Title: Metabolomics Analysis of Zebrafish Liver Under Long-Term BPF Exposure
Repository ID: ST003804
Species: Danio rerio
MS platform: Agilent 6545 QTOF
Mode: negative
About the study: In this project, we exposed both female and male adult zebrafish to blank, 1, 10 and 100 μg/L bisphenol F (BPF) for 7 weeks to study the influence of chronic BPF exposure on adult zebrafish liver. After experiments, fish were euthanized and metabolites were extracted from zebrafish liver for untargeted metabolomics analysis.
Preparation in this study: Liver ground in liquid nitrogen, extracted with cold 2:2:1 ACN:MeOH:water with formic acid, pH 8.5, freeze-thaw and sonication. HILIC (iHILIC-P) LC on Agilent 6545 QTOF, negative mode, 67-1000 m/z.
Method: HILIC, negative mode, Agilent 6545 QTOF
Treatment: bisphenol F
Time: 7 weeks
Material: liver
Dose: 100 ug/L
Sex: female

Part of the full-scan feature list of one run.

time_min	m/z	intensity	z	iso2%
0.61	89.0	4.4e2	-	-
0.63	171.0	4.9e2	-	-
0.65	157.1	5.8e2	-	-
0.66	116.9	1.4e3	-	-
0.70	87.0	5.5e2	-	-
0.75	173.0	1.8e3	-	-
0.75	104.0	8.4e2	-	-
0.76	96.0	6.7e2	-	-
0.76	208.9	5.6e2	-	-
0.76	272.9	4.6e2	-	-
0.78	336.9	6.5e2	-	-
0.80	169.1	6.8e2	-	-
0.81	166.1	2.6e3	-	-
0.81	77.0	6.6e2	-	-
0.83	83.0	6.4e2	-	-
0.85	143.1	6.0e2	-	-
0.89	865.5	7.0e4	1	11
0.89	509.3	5.4e4	1	4
0.89	489.3	1.5e3	1	-
0.89	507.3	1.1e3	-	-
0.89	525.3	6.3e2	-	-
0.89	495.3	4.6e2	-	-
0.91	249.0	5.0e4	-	-
0.91	325.2	1.8e4	1	4
0.91	283.3	1.8e4	-	-
0.91	339.2	1.0e4	1	4
0.91	473.3	5.5e3	1	-
0.91	265.1	4.2e3	1	-
0.91	427.0	3.7e3	-	-
0.91	747.5	2.1e3	1	-
0.91	773.5	2.0e3	1	-
0.91	590.4	1.1e3	-	-
0.91	337.2	1.1e3	-	-
0.91	771.5	9.5e2	1	-
0.91	279.2	5.9e2	-	-
0.91	535.3	5.4e2	-	-
0.93	311.2	2.1e4	1	4
0.93	297.2	6.2e3	1	-
0.93	321.2	4.4e3	1	-
0.93	719.5	1.2e3	1	-
0.93	381.3	8.9e2	-	-
0.93	315.1	8.6e2	-	-
0.93	434.2	7.2e2	-	-
0.93	383.4	4.5e2	-	-
0.94	327.2	1.1e5	1	9
0.94	284.3	1.7e4	1	-
0.94	605.4	5.7e3	1	7
0.94	229.1	1.4e3	-	-
0.94	362.2	1.2e3	-	-
0.94	269.2	1.2e3	-	-
0.94	591.4	8.6e2	-	-
0.94	298.0	6.3e2	-	-
0.94	370.0	6.1e2	-	-
0.94	337.3	6.1e2	-	-
0.94	408.2	4.7e2	-	-
0.96	281.3	8.1e4	1	-
0.96	883.5	6.6e4	1	-
0.96	881.5	4.8e4	1	-
0.96	279.2	4.7e4	1	-
0.96	885.6	2.3e4	1	6
0.96	834.5	2.3e4	1	13
0.96	301.2	1.6e4	1	27
0.96	806.5	1.4e4	1	20
0.96	857.5	5.0e3	1	18
0.96	879.5	3.7e3	1	-
0.96	253.2	3.1e3	1	-
0.96	909.6	1.8e3	1	-
0.96	832.5	1.5e3	1	-
0.96	307.3	1.4e3	-	-
0.96	907.5	1.3e3	1	-
0.96	305.3	1.2e3	-	-
0.96	305.2	1.1e3	-	-
0.96	905.5	9.5e2	1	-
0.96	331.3	9.2e2	-	-
0.96	869.5	9.1e2	-	-
0.96	911.6	8.5e2	-	-
0.96	820.5	8.4e2	-	-
0.96	267.2	7.7e2	-	-
0.96	454.2	7.7e2	-	-
0.96	903.5	6.7e2	-	-
0.96	278.2	4.6e2	-	-
0.98	255.2	2.8e5	1	1
0.98	855.5	8.2e3	1	-
0.98	241.2	1.1e3	-	-
0.98	309.2	7.4e2	-	-
0.98	250.0	7.3e2	-	-
0.98	555.3	5.6e2	-	-
0.99	355.1	2.7e5	1	1
0.99	293.2	5.8e4	1	2
0.99	325.2	7.8e3	-	-
0.99	227.2	2.5e3	1	-
0.99	401.1	1.7e3	-	-
0.99	654.3	1.3e3	-	-
0.99	385.2	1.1e3	-	-
0.99	297.2	7.9e2	-	-
0.99	269.1	6.7e2	-	-
0.99	299.3	4.8e2	-	-
0.99	125.9	4.6e2	-	-
0.99	101.1	4.5e2	-	-
1.01	515.3	1.7e4	1	6
1.01	429.4	6.3e3	1	-
1.01	309.2	4.1e3	1	-
1.01	697.3	1.8e3	1	-
1.01	535.5	8.8e2	-	-
1.01	236.1	5.6e2	-	-
1.03	790.5	1.8e4	1	-
1.03	786.5	5.0e3	1	-
1.03	199.2	1.3e3	-	-
1.03	371.1	5.7e2	-	-
1.03	248.1	5.6e2	-	-
1.03	415.3	5.1e2	-	-
1.04	762.5	3.6e4	1	29
1.04	788.5	9.2e3	1	-
1.04	736.5	4.4e3	1	24
1.04	822.6	2.0e3	-	-
1.04	746.5	1.6e3	-	-
1.04	760.5	8.8e2	1	-
1.04	814.5	8.1e2	1	-
1.04	336.3	6.8e2	-	-
1.04	716.5	5.2e2	-	-
1.04	205.2	4.5e2	-	-
1.06	938.6	1.8e3	1	-
1.06	239.1	1.4e3	-	-
1.06	920.6	1.2e3	1	29
1.06	918.6	9.5e2	1	-
1.06	776.5	8.6e2	1	-
1.06	879.6	6.7e2	-	-
1.06	830.6	6.1e2	-	-
1.08	866.6	3.1e5	1	17
1.08	892.6	4.6e4	1	-
1.08	840.5	3.4e4	1	-
1.08	894.6	2.1e4	1	-
1.08	890.6	2.1e4	1	-
1.08	850.6	1.7e4	1	-
1.08	842.6	1.1e4	1	-
1.08	844.6	1.1e4	1	-
1.08	846.6	7.5e3	1	9
1.08	864.5	7.5e3	1	-
1.08	804.6	5.3e3	1	18
1.08	792.5	3.0e3	1	-
1.08	848.6	2.7e3	1	-
1.08	912.5	2.6e3	1	-
1.08	880.6	2.4e3	1	-
1.08	816.5	2.3e3	1	-
1.08	876.6	2.3e3	1	-
1.08	878.6	1.7e3	1	-
1.08	888.5	1.3e3	1	-
1.08	874.6	1.3e3	1	-
1.08	940.6	1.1e3	1	-
1.08	916.6	1.0e3	1	-
1.08	826.6	1.0e3	1	-
1.08	834.6	8.8e2	1	-
1.08	828.6	7.9e2	1	-
1.08	897.6	7.0e2	-	-
1.08	832.6	6.4e2	-	-
1.09	820.6	8.9e4	1	6
1.09	818.6	2.6e4	1	-
1.09	157.1	1.1e4	1	-
1.09	171.1	4.7e3	1	-
1.09	824.5	2.2e3	1	-
1.09	802.6	1.7e3	1	-
1.09	794.6	1.0e3	1	-
1.09	838.5	5.9e2	-	-
1.11	143.1	2.4e3	-	-
1.13	165.0	1.8e3	-	-
1.13	896.6	1.5e3	-	-
1.13	529.3	1.3e3	1	-
1.13	183.0	6.5e2	-	-
1.14	531.3	4.4e5	1	5
1.16	113.0	3.0e4	-	-
1.16	69.0	4.5e3	-	-
1.16	114.9	1.3e3	-	-
1.18	220.1	1.6e3	-	-
1.19	185.0	3.4e3	-	-
1.21	763.6	3.1e3	1	-
1.21	129.1	1.1e3	-	-
1.21	307.1	4.7e2	-	-
1.23	129.1	3.3e3	-	-
1.23	568.3	1.9e3	1	-
1.23	242.1	1.3e3	-	-
1.24	524.3	1.5e4	1	10
1.24	617.3	4.2e3	1	-
1.24	619.3	3.9e3	1	-
1.24	599.3	1.1e3	-	-
1.24	597.3	9.8e2	-	-
1.24	568.3	8.9e2	-	-
1.26	628.3	3.8e4	1	11
1.26	584.4	1.9e4	1	-
1.26	480.3	8.3e3	1	-
1.26	498.3	3.6e3	1	-
1.26	478.3	2.9e3	-	-
1.26	612.3	2.0e3	-	-
1.26	115.1	1.4e3	-	-
1.26	610.4	1.3e3	-	-
1.26	237.1	1.1e3	-	-
1.26	604.3	1.1e3	-	-
1.26	608.4	8.5e2	-	-
1.26	352.3	6.4e2	-	-
1.28	556.3	2.0e5	1	3
1.28	582.3	5.8e4	1	-
